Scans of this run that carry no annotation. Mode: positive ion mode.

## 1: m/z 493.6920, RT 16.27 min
(383.2870,5%)
(382.2580,21%)
(381.2410,100%)
(269.0958,16%)

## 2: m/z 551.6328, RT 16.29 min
(535.3176,19%)
(534.4961,100%)
(533.8013,48%)
(533.3765,42%)
(532.3926,39%)
(530.5537,22%)
(509.4719,35%)
(505.3243,20%)
(495.2259,15%)
(493.0131,26%)
(490.3591,44%)
(479.5255,19%)
(479.1862,18%)
(466.0754,37%)
(465.2014,39%)
(464.3696,28%)
(463.2299,47%)
(453.3353,31%)
(445.2780,17%)
(435.1467,17%)
(425.1566,65%)
(424.3421,18%)
(392.1468,18%)
(381.1766,28%)
(355.3918,19%)
(344.1654,30%)
(339.0966,16%)
(297.1826,18%)
(296.3694,17%)
(289.3221,16%)
(285.1572,16%)
(276.3334,28%)
(255.1155,16%)
(215.1026,16%)
(209.0173,16%)
(195.2257,19%)

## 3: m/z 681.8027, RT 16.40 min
(679.5397,13%)
(677.6403,7%)
(672.4683,8%)
(664.4946,21%)
(664.1371,34%)
(663.4120,74%)
(646.8730,7%)
(614.4908,8%)
(597.9906,9%)
(597.1782,7%)
(566.0665,5%)
(565.1471,5%)
(562.2186,41%)
(561.2809,100%)
(560.5072,5%)
(546.3190,33%)
(545.2975,72%)
(544.3204,41%)
(543.3118,66%)
(527.3969,5%)
(525.2405,7%)
(524.4124,11%)
(511.2507,7%)
(412.1107,11%)
(411.4228,19%)
(411.1477,5%)
(408.2092,6%)
(393.0671,11%)
(381.9006,6%)
(279.0602,12%)
(277.0994,11%)
(258.9993,21%)
(251.1624,20%)
(243.1248,8%)
(211.0545,6%)
(199.1983,6%)

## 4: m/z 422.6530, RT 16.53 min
(351.2541,10%)
(350.2632,12%)
(338.2933,7%)
(337.2546,42%)
(336.2565,100%)
(322.2129,11%)
(296.2528,9%)
(195.0726,7%)
(148.1443,14%)
(134.1111,34%)

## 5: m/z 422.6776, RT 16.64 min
(365.2031,3%)
(351.2710,8%)
(350.2672,11%)
(338.2654,8%)
(337.2320,33%)
(336.2448,100%)
(323.2700,2%)
(322.2803,9%)
(296.1989,5%)
(210.0609,2%)
(148.1034,11%)
(134.1161,19%)

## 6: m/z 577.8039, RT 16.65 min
(569.1469,29%)
(561.3258,64%)
(560.3097,41%)
(559.4006,28%)
(558.3383,24%)
(551.3654,39%)
(540.2718,34%)
(535.3267,70%)
(534.0669,42%)
(533.3644,100%)
(531.2329,30%)
(530.8967,29%)
(528.5531,33%)
(519.2831,29%)
(517.4907,28%)
(516.3030,24%)
(506.3374,23%)
(492.3341,26%)
(467.1779,46%)
(466.1100,35%)
(449.3338,30%)
(413.1155,23%)
(405.1827,25%)
(394.1788,57%)
(393.1155,26%)
(392.3025,24%)
(366.0215,48%)
(364.1155,30%)
(351.2424,28%)
(332.3031,30%)
(323.7724,51%)
(323.2298,60%)
(321.0844,53%)
(276.1779,32%)
(263.0805,27%)
(167.0846,45%)

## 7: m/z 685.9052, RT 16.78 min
(683.7794,3%)
(683.3333,16%)
(681.5464,7%)
(680.4192,5%)
(670.3131,2%)
(669.4422,4%)
(668.3134,4%)
(667.3366,7%)
(666.4683,3%)
(642.3613,4%)
(641.2900,35%)
(640.2936,100%)
(639.5048,3%)
(629.3014,2%)
(612.3359,3%)
(599.3127,3%)
(587.3537,16%)
(586.3469,30%)
(527.2674,3%)
(515.2525,3%)
(196.0835,6%)

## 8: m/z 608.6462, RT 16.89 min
(593.3339,29%)
(590.7544,7%)
(590.3931,36%)
(589.5529,39%)
(579.6154,33%)
(572.3970,16%)
(571.5842,38%)
(552.8286,8%)
(551.2635,96%)
(549.5532,34%)
(548.4832,12%)
(547.5591,35%)
(547.3343,42%)
(522.3981,15%)
(509.3338,11%)
(495.4018,43%)
(495.1781,34%)
(477.2715,30%)
(463.0826,13%)
(445.2718,37%)
(443.0218,55%)
(442.1783,17%)
(425.9914,38%)
(407.0528,22%)
(406.3615,9%)
(394.1109,4%)
(359.2399,43%)
(354.8978,64%)
(353.1468,44%)
(340.3343,49%)
(327.3030,100%)
(315.1780,23%)
(313.2089,11%)
(274.0530,24%)
(266.3340,20%)
(255.0826,16%)

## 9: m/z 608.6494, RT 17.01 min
(606.3973,59%)
(593.9304,21%)
(592.4574,16%)
(591.4889,21%)
(591.2075,16%)
(590.3935,41%)
(589.3627,33%)
(579.5765,18%)
(576.4775,13%)
(575.4857,16%)
(571.3903,11%)
(561.2123,24%)
(560.3655,11%)
(552.2712,11%)
(551.2769,59%)
(547.3719,10%)
(525.2839,13%)
(496.6537,11%)
(496.3211,11%)
(495.2865,14%)
(490.2426,10%)
(466.3733,13%)
(457.2582,24%)
(405.3437,14%)
(395.1473,11%)
(383.2719,11%)
(358.2550,19%)
(355.0045,100%)
(354.3478,35%)
(353.2467,12%)
(309.2404,10%)
(308.1172,14%)
(306.3655,12%)
(286.9907,12%)
(269.0056,16%)
(261.0742,16%)

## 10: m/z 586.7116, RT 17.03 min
(532.3328,6%)
(531.3155,35%)
(530.3348,100%)
(476.2360,3%)
(475.3043,16%)
(474.3008,58%)
(371.1238,3%)
(337.2101,3%)
(336.2882,10%)

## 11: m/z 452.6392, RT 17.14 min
(436.2691,15%)
(436.0312,7%)
(435.4004,10%)
(435.1782,29%)
(424.3273,10%)
(409.1875,7%)
(407.2755,24%)
(406.9550,7%)
(370.2964,13%)
(368.3638,6%)
(366.2870,9%)
(327.1703,9%)
(326.2562,45%)
(317.2759,8%)
(316.2870,14%)
(314.3851,6%)
(312.3348,100%)
(311.1164,11%)
(310.2633,22%)
(284.1240,8%)
(283.1342,8%)
(267.0852,6%)
(248.2798,25%)
(244.2414,39%)
(240.0929,9%)
(239.1052,55%)
(215.1651,6%)
(214.2746,6%)
(212.1692,10%)
(191.0808,6%)
(177.0370,8%)
(173.1775,8%)
(166.1683,7%)
(163.1184,6%)
(161.1137,5%)
(133.0521,10%)

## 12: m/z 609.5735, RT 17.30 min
(607.4885,100%)
(605.3684,9%)
(600.7731,7%)
(599.7730,6%)
(592.4558,21%)
(591.4252,6%)
(591.1445,11%)
(590.6455,12%)
(589.9771,10%)
(589.4183,9%)
(564.5968,5%)
(564.1884,6%)
(563.2421,14%)
(551.2291,12%)
(545.3782,9%)
(523.2784,13%)
(512.3969,8%)
(508.0245,5%)
(498.3136,11%)
(479.2740,16%)
(421.2051,6%)
(383.2997,6%)
(381.3080,21%)
(371.0707,6%)
(367.2968,9%)
(356.0098,22%)
(355.0541,80%)
(354.3318,28%)
(342.2007,5%)
(341.2654,5%)
(313.1815,10%)
(312.2827,10%)
(300.2093,8%)
(284.9970,12%)
(268.9540,9%)
(267.1152,5%)

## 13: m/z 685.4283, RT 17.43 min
(683.4703,23%)
(681.6095,10%)
(680.8833,5%)
(680.5144,15%)
(679.5129,11%)
(669.1709,3%)
(668.6094,4%)
(668.3367,8%)
(667.6032,17%)
(666.6359,56%)
(641.2581,39%)
(640.2905,100%)
(638.5201,7%)
(612.4026,4%)
(612.1764,4%)
(608.5781,4%)
(607.6182,5%)
(607.3324,6%)
(549.9543,5%)
(527.3528,4%)
(527.0288,4%)
(496.5549,7%)
(444.9749,4%)
(433.2806,4%)
(431.0240,21%)
(429.9888,29%)
(429.0338,91%)
(427.3802,4%)
(377.1843,3%)
(359.4303,4%)
(357.0807,4%)
(356.0231,8%)
(355.0371,24%)
(285.0447,3%)
(268.9812,6%)
(196.0565,5%)

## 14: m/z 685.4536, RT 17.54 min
(683.5250,15%)
(674.1784,4%)
(669.5247,4%)
(668.5598,12%)
(667.7545,8%)
(667.5490,20%)
(666.6089,76%)
(653.1368,3%)
(648.4811,3%)
(641.2614,19%)
(640.3165,55%)
(639.4927,4%)
(607.5034,4%)
(597.3023,3%)
(585.5326,3%)
(445.5327,3%)
(431.9702,6%)
(431.0563,28%)
(430.0334,58%)
(429.0539,100%)
(371.8739,3%)
(361.2658,4%)
(360.7249,5%)
(359.8746,3%)
(358.9863,10%)
(356.9620,4%)
(356.1567,3%)
(355.9970,4%)
(355.0180,22%)
(342.3003,4%)
(331.1668,4%)
(324.9571,4%)
(285.0184,3%)
(268.9282,6%)
(229.1206,3%)
(196.1202,6%)

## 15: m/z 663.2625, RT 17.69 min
(661.5038,18%)
(654.9443,3%)
(647.3572,6%)
(646.7328,6%)
(645.5515,5%)
(644.6072,4%)
(644.3051,3%)
(643.6264,7%)
(643.3275,3%)
(642.4164,4%)
(641.8797,4%)
(640.0464,6%)
(634.5219,3%)
(625.1880,3%)
(620.7722,3%)
(620.4781,6%)
(616.2773,3%)
(615.3589,4%)
(609.4419,4%)
(608.4380,5%)
(608.2541,18%)
(607.3290,100%)
(552.2946,23%)
(551.8126,3%)
(551.2880,66%)
(550.2800,29%)
(549.2638,67%)
(496.2477,5%)
(495.2218,15%)
(450.2244,4%)
(449.2118,25%)
(354.3229,3%)
(337.2065,10%)
(336.1483,39%)
(313.3343,3%)
(293.2097,3%)

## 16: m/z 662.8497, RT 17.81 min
(661.1222,3%)
(654.4140,3%)
(647.1237,3%)
(645.1916,4%)
(644.6045,7%)
(643.7844,4%)
(643.4185,3%)
(642.3525,3%)
(641.7759,2%)
(641.1611,3%)
(638.2053,3%)
(636.6052,5%)
(630.1793,3%)
(620.2334,4%)
(618.3390,3%)
(618.0645,2%)
(615.4910,4%)
(609.2888,3%)
(608.3037,31%)
(607.3312,100%)
(552.3148,26%)
(551.2827,68%)
(550.2610,27%)
(549.2711,71%)
(521.6013,2%)
(518.5145,3%)
(496.2095,8%)
(495.2624,20%)
(481.1864,3%)
(450.2185,6%)
(449.2231,21%)
(389.3614,6%)
(354.1882,4%)
(337.1166,4%)
(336.1667,50%)
(218.0713,5%)

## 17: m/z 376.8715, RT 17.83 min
(361.2655,24%)
(358.7626,6%)
(357.8489,4%)
(353.9288,4%)
(347.2565,4%)
(333.1809,4%)
(307.2336,16%)
(305.2747,4%)
(294.2712,6%)
(293.1494,47%)
(291.1974,6%)
(283.1992,10%)
(279.0850,4%)
(269.2115,8%)
(265.1840,4%)
(253.1423,12%)
(252.1794,22%)
(251.1511,100%)
(250.1057,13%)
(249.1253,44%)
(239.1368,5%)
(237.1811,14%)
(226.2713,4%)
(225.1252,10%)
(223.0817,7%)
(209.1082,12%)
(199.1595,6%)
(197.0908,10%)
(185.1480,4%)
(183.0868,14%)
(171.1525,12%)
(159.0730,17%)
(157.1079,13%)
(155.0799,7%)
(142.0318,7%)
(131.0998,4%)

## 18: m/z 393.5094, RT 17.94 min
(377.3374,7%)
(376.3597,7%)
(376.0554,6%)
(375.2482,13%)
(366.2619,4%)
(349.3967,3%)
(336.1874,8%)
(335.2190,11%)
(323.2031,4%)
(311.1440,4%)
(309.1992,12%)
(308.2155,8%)
(297.2825,8%)
(295.1248,7%)
(293.2860,8%)
(291.1980,10%)
(283.1432,6%)
(270.2018,5%)
(269.1550,37%)
(268.1548,100%)
(267.1215,22%)
(265.1155,4%)
(253.2524,4%)
(252.0790,3%)
(251.1543,12%)
(249.1278,4%)
(241.1508,5%)
(239.0859,3%)
(227.1089,4%)
(225.1034,12%)
(213.1779,5%)
(211.1620,10%)
(199.1033,6%)
(185.1067,3%)
(183.1361,4%)
(173.1040,8%)

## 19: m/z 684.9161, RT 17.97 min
(668.6500,9%)
(667.6116,53%)
(666.6248,100%)
(665.5796,3%)
(650.1705,2%)
(649.5678,6%)
(648.5425,6%)
(641.3036,4%)
(640.3584,10%)
(556.3800,2%)
(457.2453,2%)
(445.0441,2%)
(431.0172,2%)
(430.0210,6%)
(429.0832,17%)
(354.9989,3%)
(282.3087,4%)

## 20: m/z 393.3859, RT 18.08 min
(379.3236,4%)
(378.1901,3%)
(377.2323,9%)
(376.3057,40%)
(375.2837,11%)
(374.2174,5%)
(373.0617,4%)
(349.2196,4%)
(336.2578,9%)
(335.2500,17%)
(334.0843,3%)
(312.2905,4%)
(309.0882,6%)
(308.3612,4%)
(296.2654,3%)
(295.2563,5%)
(293.1427,4%)
(291.1304,6%)
(283.1841,5%)
(280.1720,3%)
(269.1696,41%)
(268.7247,4%)
(268.1616,100%)
(267.1257,41%)
(266.1504,7%)
(265.1944,7%)
(253.0832,4%)
(251.1651,30%)
(249.1665,10%)
(241.1832,5%)
(227.0895,4%)
(226.1355,3%)
(213.2040,4%)
(211.9652,4%)
(211.1615,8%)
(199.1465,11%)

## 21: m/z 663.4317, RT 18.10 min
(651.3200,4%)
(649.4238,3%)
(648.3214,5%)
(647.3489,14%)
(644.3793,3%)
(640.9454,3%)
(638.8665,4%)
(638.6389,4%)
(637.6990,4%)
(621.4031,4%)
(620.3788,4%)
(615.7336,3%)
(608.3439,41%)
(607.2995,100%)
(604.4856,4%)
(603.4445,3%)
(588.0197,3%)
(559.0571,4%)
(552.2892,24%)
(551.2656,77%)
(550.2261,21%)
(549.2264,26%)
(534.5375,3%)
(503.7595,3%)
(496.2971,5%)
(495.4921,4%)
(495.1317,9%)
(451.2558,6%)
(450.2820,3%)
(449.2346,7%)
(354.1464,6%)
(338.0945,3%)
(337.1729,12%)
(336.1719,26%)
(334.1650,3%)
(253.0844,3%)

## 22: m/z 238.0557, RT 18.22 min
(235.9113,23%)
(230.0851,4%)
(219.9913,3%)
(218.9497,4%)
(217.9783,21%)
(216.9537,4%)
(213.8588,3%)
(208.0555,3%)
(207.0800,2%)
(206.9593,8%)
(206.0389,100%)
(203.9798,3%)
(201.0217,3%)
(192.0771,9%)
(191.0493,3%)
(182.0218,3%)
(180.1468,5%)

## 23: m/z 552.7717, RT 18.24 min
(533.8069,6%)
(523.7452,10%)
(523.5276,17%)
(523.1375,8%)
(522.7209,5%)
(521.0262,5%)
(510.8333,4%)
(507.7805,5%)
(497.0782,4%)
(496.4114,6%)
(495.4477,6%)
(494.8799,5%)
(494.3973,8%)
(493.3005,5%)
(492.9790,11%)
(492.3016,15%)
(491.8123,24%)
(491.2936,11%)
(490.9575,8%)
(490.5497,11%)
(490.1290,10%)
(489.6800,6%)
(489.3520,8%)
(478.4800,4%)
(476.6827,4%)
(475.3083,4%)
(473.7546,5%)
(473.2017,8%)
(472.4619,9%)
(471.6743,5%)
(466.2160,5%)
(455.2578,16%)
(453.2169,5%)
(362.8737,18%)
(361.8916,100%)
(359.9435,11%)

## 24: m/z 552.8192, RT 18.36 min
(524.0593,7%)
(523.7853,10%)
(523.4924,16%)
(522.9125,9%)
(522.6506,7%)
(521.0354,5%)
(498.0208,5%)
(497.3553,8%)
(496.3748,4%)
(495.2049,4%)
(494.8553,4%)
(494.5868,7%)
(494.0596,10%)
(493.5913,14%)
(493.2737,8%)
(492.7998,6%)
(492.2660,11%)
(491.1590,11%)
(490.7650,10%)
(490.2815,7%)
(490.0227,6%)
(479.7571,5%)
(477.2837,4%)
(474.3626,4%)
(474.1040,4%)
(473.6824,5%)
(473.4834,6%)
(473.1768,7%)
(472.4434,6%)
(472.1389,4%)
(471.6823,13%)
(455.2500,17%)
(453.2240,5%)
(362.8777,14%)
(361.8810,100%)
(359.9304,8%)

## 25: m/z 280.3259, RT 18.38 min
(278.7531,2%)
(277.2470,2%)
(276.9489,2%)
(276.6963,2%)
(276.0099,4%)
(265.1346,3%)
(264.1802,2%)
(263.1206,2%)
(262.0927,3%)
(259.1500,2%)
(257.9625,5%)
(252.8898,3%)
(252.1046,4%)
(248.0064,5%)
(245.2272,6%)
(243.1412,2%)
(234.1232,3%)
(230.1802,4%)
(230.0204,6%)
(220.0938,3%)
(182.0545,18%)
(180.0329,100%)
(154.0944,3%)
(153.0803,12%)
(148.0162,8%)
(136.0408,3%)
(125.1105,5%)
(121.1282,4%)
(120.1015,5%)
(109.1420,2%)

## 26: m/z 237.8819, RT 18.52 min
(235.9005,46%)
(234.7838,7%)
(222.9911,6%)
(220.1173,3%)
(219.1577,17%)
(218.8156,7%)
(217.9097,39%)
(216.8968,5%)
(209.7544,4%)
(209.2092,3%)
(207.9276,3%)
(207.0462,4%)
(206.0399,100%)
(200.0906,3%)
(195.9165,6%)
(193.0374,3%)
(191.9695,4%)
(190.9126,9%)
(189.8672,5%)
(180.1155,4%)
(179.0217,3%)
(177.1703,4%)
(160.8652,3%)
(136.9906,3%)
(117.9627,3%)
(115.0223,7%)

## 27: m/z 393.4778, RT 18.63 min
(376.2596,23%)
(375.9958,5%)
(375.2336,13%)
(370.9137,3%)
(366.7881,3%)
(361.0910,3%)
(352.1114,7%)
(349.2225,4%)
(336.0891,3%)
(335.2284,20%)
(334.0869,12%)
(323.1536,4%)
(311.2181,4%)
(309.1832,12%)
(284.1723,5%)
(283.2798,7%)
(270.1727,5%)
(269.1157,38%)
(268.1770,100%)
(267.1624,30%)
(266.1077,7%)
(265.1169,5%)
(263.1888,6%)
(253.1111,7%)
(251.1323,17%)
(249.1672,9%)
(244.3034,4%)
(241.0938,7%)
(211.1344,9%)
(199.1158,11%)
(197.1461,3%)
(195.0996,3%)
(185.0703,5%)
(183.0791,5%)
(173.1592,5%)
(171.0881,6%)

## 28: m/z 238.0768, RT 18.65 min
(235.9756,15%)
(220.1814,2%)
(218.9518,19%)
(217.9484,23%)
(215.9593,2%)
(213.8949,14%)
(207.9528,3%)
(207.0573,14%)
(206.0682,100%)
(197.9283,2%)
(195.9008,3%)
(195.0427,2%)
(192.9120,4%)
(191.9618,6%)
(190.9468,3%)
(190.0511,6%)
(165.1156,3%)
(156.0844,2%)
(155.1158,3%)
(119.9900,2%)
(117.9761,2%)

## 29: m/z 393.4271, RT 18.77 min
(379.2893,10%)
(377.4012,7%)
(376.3015,21%)
(375.2672,12%)
(371.7524,4%)
(370.0379,4%)
(368.8671,5%)
(352.0237,3%)
(336.1807,7%)
(335.2744,18%)
(334.1494,5%)
(323.2897,8%)
(309.1252,7%)
(308.1935,4%)
(295.1327,4%)
(291.1644,5%)
(283.1927,4%)
(277.0961,5%)
(269.1895,34%)
(268.1545,100%)
(267.1434,29%)
(251.1680,21%)
(249.0794,4%)
(241.1243,3%)
(229.1012,5%)
(227.1335,4%)
(225.0999,6%)
(223.1140,4%)
(215.0967,4%)
(213.1513,5%)
(211.1351,14%)
(201.0428,4%)
(199.0916,6%)
(197.1367,8%)
(183.1008,4%)
(171.1067,4%)

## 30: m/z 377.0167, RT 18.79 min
(361.2614,17%)
(334.1417,5%)
(332.8779,6%)
(314.8761,4%)
(307.2352,6%)
(306.2683,6%)
(297.2498,6%)
(294.1829,7%)
(293.1531,22%)
(283.1478,5%)
(278.9740,12%)
(253.2172,12%)
(252.1865,32%)
(251.1441,100%)
(250.1139,14%)
(249.1309,11%)
(227.1604,7%)
(226.0977,4%)
(225.1157,6%)
(224.1538,5%)
(223.1178,6%)
(211.1149,4%)
(210.1117,4%)
(209.1498,6%)
(197.1158,17%)
(196.0907,4%)
(195.0590,8%)
(183.1540,7%)
(180.1157,4%)
(171.1415,20%)
(169.0744,7%)
(159.1788,13%)
(157.1629,14%)
(155.0912,5%)
(142.0073,6%)
(121.1196,5%)

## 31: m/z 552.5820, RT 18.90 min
(550.9340,14%)
(539.7278,11%)
(534.0581,19%)
(531.7218,11%)
(530.1548,11%)
(524.0767,22%)
(523.3250,14%)
(515.7886,12%)
(511.0861,11%)
(507.6197,12%)
(498.9508,11%)
(496.1769,18%)
(495.7516,12%)
(494.8906,14%)
(494.6859,17%)
(493.4382,21%)
(493.0648,26%)
(492.6533,23%)
(491.2210,11%)
(490.7600,16%)
(490.0679,31%)
(489.1844,12%)
(488.2921,11%)
(488.1306,33%)
(481.1355,11%)
(479.7005,12%)
(475.7208,15%)
(474.5443,14%)
(472.6895,13%)
(472.1524,11%)
(466.2332,16%)
(464.0830,20%)
(455.1550,34%)
(362.8579,29%)
(361.8625,100%)
(359.8731,18%)

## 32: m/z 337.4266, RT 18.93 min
(335.7674,2%)
(331.9794,2%)
(321.3575,5%)
(320.1340,4%)
(319.0329,5%)
(311.8977,2%)
(311.7145,2%)
(311.2423,3%)
(310.7931,4%)
(299.9911,2%)
(293.8043,22%)
(292.8266,3%)
(291.7927,8%)
(279.7728,2%)
(278.9768,4%)
(275.7991,4%)
(268.0917,17%)
(267.0447,81%)
(266.0158,6%)
(250.1337,8%)
(249.0174,38%)
(247.9633,3%)
(235.9727,4%)
(231.0195,32%)
(226.0069,2%)
(221.0376,15%)
(206.1198,13%)
(205.0420,100%)
(203.0878,3%)
(198.2068,2%)
(190.0414,9%)
(189.0537,72%)
(144.0994,7%)
(143.0985,25%)
(135.0712,5%)
(115.1330,6%)

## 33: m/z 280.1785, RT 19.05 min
(263.1410,2%)
(252.0511,3%)
(182.0141,8%)
(181.0769,10%)
(180.0536,100%)
(153.0714,11%)
(150.0287,4%)
(148.0215,3%)
(120.0579,4%)

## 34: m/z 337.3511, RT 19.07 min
(321.3497,2%)
(319.1498,2%)
(293.7747,2%)
(291.8969,3%)
(268.1177,15%)
(267.0348,99%)
(263.2094,2%)
(250.0078,6%)
(249.0100,35%)
(232.0000,2%)
(231.0615,28%)
(222.0505,4%)
(221.1345,14%)
(206.0581,17%)
(205.0663,100%)
(203.0507,5%)
(190.0709,12%)
(189.0284,74%)
(179.0680,2%)
(143.9913,3%)
(143.0741,25%)
(115.1049,6%)

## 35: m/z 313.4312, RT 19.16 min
(311.7400,12%)
(300.8972,17%)
(297.0896,6%)
(296.6830,30%)
(295.8650,12%)
(294.0161,19%)
(291.7724,11%)
(276.9575,7%)
(270.9283,13%)
(267.1470,10%)
(265.7095,27%)
(262.1779,17%)
(257.2218,100%)
(253.8658,20%)
(250.2095,12%)
(240.1837,25%)
(239.1486,47%)
(237.7409,14%)
(227.9262,8%)
(227.0529,19%)
(220.1570,49%)
(179.1160,23%)
(178.1465,9%)
(165.2013,29%)
(159.0847,28%)
(155.1791,7%)
(151.0087,16%)
(137.1154,10%)
(135.1370,19%)
(131.1764,8%)
(124.1418,33%)
(123.1226,81%)
(121.1129,10%)
(117.1157,9%)
(111.1102,15%)
(103.0448,52%)

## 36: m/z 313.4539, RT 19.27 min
(309.1197,9%)
(308.8340,6%)
(300.9279,9%)
(300.2114,26%)
(297.9296,7%)
(296.8350,3%)
(296.3340,8%)
(295.0988,9%)
(291.8026,3%)
(290.8030,6%)
(286.9622,7%)
(277.1148,5%)
(270.8655,18%)
(258.1828,47%)
(257.2104,100%)
(245.8025,7%)
(240.1144,4%)
(239.1091,19%)
(234.8344,13%)
(222.1151,5%)
(221.1300,5%)
(213.9908,6%)
(197.9291,3%)
(189.1179,13%)
(185.0531,7%)
(165.0983,10%)
(163.0836,7%)
(134.9593,10%)
(123.0831,37%)
(101.0214,11%)

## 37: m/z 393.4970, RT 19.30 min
(378.1955,10%)
(375.2010,5%)
(365.8344,3%)
(344.9606,3%)
(336.2390,5%)
(335.2011,9%)
(324.1702,4%)
(323.1780,3%)
(320.8144,4%)
(309.2565,8%)
(293.2610,3%)
(284.2768,3%)
(283.1631,4%)
(282.2355,4%)
(279.1264,3%)
(274.0812,4%)
(270.0700,3%)
(269.1218,46%)
(268.1405,100%)
(267.1270,19%)
(265.2402,6%)
(251.1259,15%)
(249.1365,7%)
(242.0158,3%)
(228.2154,3%)
(227.1898,7%)
(225.0903,8%)
(224.0782,4%)
(213.1299,3%)
(211.1395,10%)
(207.0731,5%)
(199.0316,6%)
(197.1614,3%)
(185.0539,3%)
(173.0726,5%)
(161.1058,5%)

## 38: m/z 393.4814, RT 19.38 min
(377.2824,6%)
(376.2265,6%)
(375.3900,5%)
(375.2174,3%)
(374.9595,4%)
(352.0844,5%)
(350.1155,2%)
(335.2332,8%)
(323.2149,4%)
(321.0911,2%)
(311.2134,5%)
(310.2094,3%)
(299.1468,2%)
(291.2467,5%)
(283.2083,2%)
(270.1428,3%)
(269.1530,20%)
(268.1156,100%)
(267.1205,22%)
(253.1745,3%)
(252.1194,3%)
(251.1593,8%)
(250.9307,3%)
(237.2004,3%)
(224.9976,6%)
(223.1523,4%)
(221.0068,4%)
(214.1703,3%)
(213.1878,10%)
(211.1910,6%)
(201.0699,7%)
(199.2269,3%)
(199.0122,3%)
(187.0460,2%)
(173.0342,4%)
(149.0033,6%)

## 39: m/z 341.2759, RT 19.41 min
(338.9576,16%)
(334.9280,91%)
(322.1042,3%)
(319.7330,26%)
(312.0228,33%)
(306.1775,14%)
(297.7407,100%)
(293.7094,30%)
(286.1471,16%)
(285.1146,10%)
(281.8669,19%)
(270.7793,30%)
(267.0213,19%)
(254.2983,5%)
(179.0840,21%)
(165.0845,47%)
(162.9910,20%)
(138.1463,56%)
(137.1780,50%)
(123.1461,35%)
(117.1466,60%)
(103.1151,18%)

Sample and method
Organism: Fungi
Instrument: amaZon X
Preparation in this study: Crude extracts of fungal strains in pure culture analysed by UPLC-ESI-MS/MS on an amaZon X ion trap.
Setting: root endosphere isolate
Method: UPLC-ESI-MS/MS, amaZon X
Material: crude extract of pure fungal culture
Data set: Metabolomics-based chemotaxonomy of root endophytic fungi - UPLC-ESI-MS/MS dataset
